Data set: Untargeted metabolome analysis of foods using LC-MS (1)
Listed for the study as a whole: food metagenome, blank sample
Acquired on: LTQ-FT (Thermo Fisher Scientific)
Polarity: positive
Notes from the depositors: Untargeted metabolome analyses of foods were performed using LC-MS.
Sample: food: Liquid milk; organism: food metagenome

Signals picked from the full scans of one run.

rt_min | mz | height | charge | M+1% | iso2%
43.05 | 1124.049 | 5.5e4 | 2 | 110 | -
43.05 | 903.573 | 3.9e4 | - | - | -
43.08 | 847.477 | 3.9e4 | - | - | -
43.08 | 848.078 | 2.7e4 | - | - | -
43.08 | 802.151 | 2.7e4 | - | - | -
43.11 | 1037.510 | 6.5e4 | 3 | 100 | -
43.11 | 847.877 | 4.3e4 | - | - | -
43.11 | 1153.466 | 3.1e4 | - | - | -
43.14 | 931.298 | 2.7e4 | - | - | -
43.18 | 1358.486 | 4.1e4 | - | - | -
43.18 | 590.357 | 3.1e4 | - | - | -
43.18 | 690.503 | 3.0e4 | - | - | -
43.18 | 970.632 | 2.8e4 | - | - | -
43.21 | 724.245 | 4.5e4 | - | - | -
43.21 | 970.345 | 3.8e4 | - | - | -
43.21 | 970.489 | 3.4e4 | - | - | -
43.21 | 1358.287 | 3.2e4 | - | - | -
43.21 | 838.976 | 3.1e4 | - | - | -
43.21 | 970.778 | 2.7e4 | - | - | -
43.25 | 1097.570 | 6.5e4 | - | - | -
43.25 | 878.356 | 5.4e4 | - | - | -
43.25 | 1153.218 | 3.4e4 | - | - | -
43.25 | 1358.087 | 3.0e4 | 1 | 53 | -
43.28 | 1254.369 | 8.3e4 | - | - | -
43.28 | 1254.221 | 6.5e4 | - | - | -
43.28 | 1253.934 | 5.4e4 | - | - | -
43.28 | 1097.193 | 4.3e4 | 2 | 97 | -
43.28 | 1358.687 | 3.5e4 | - | - | -
43.28 | 1097.822 | 3.2e4 | - | - | -
43.28 | 877.957 | 3.0e4 | - | - | -
43.28 | 975.620 | 3.0e4 | 3 | 113 | -
43.28 | 811.151 | 2.7e4 | - | - | -
43.32 | 1112.580 | 2.3e5 | - | - | -
43.32 | 809.421 | 2.2e5 | - | - | -
43.32 | 1112.455 | 1.9e5 | 2 | 91 | -
43.32 | 1271.233 | 1.7e5 | 1 | 20 | -
43.32 | 741.970 | 1.4e5 | - | - | -
43.32 | 1112.329 | 1.1e5 | 1 | 41 | -
43.32 | 1254.082 | 8.5e4 | - | - | -
43.32 | 890.062 | 6.7e4 | 2 | 158 | -
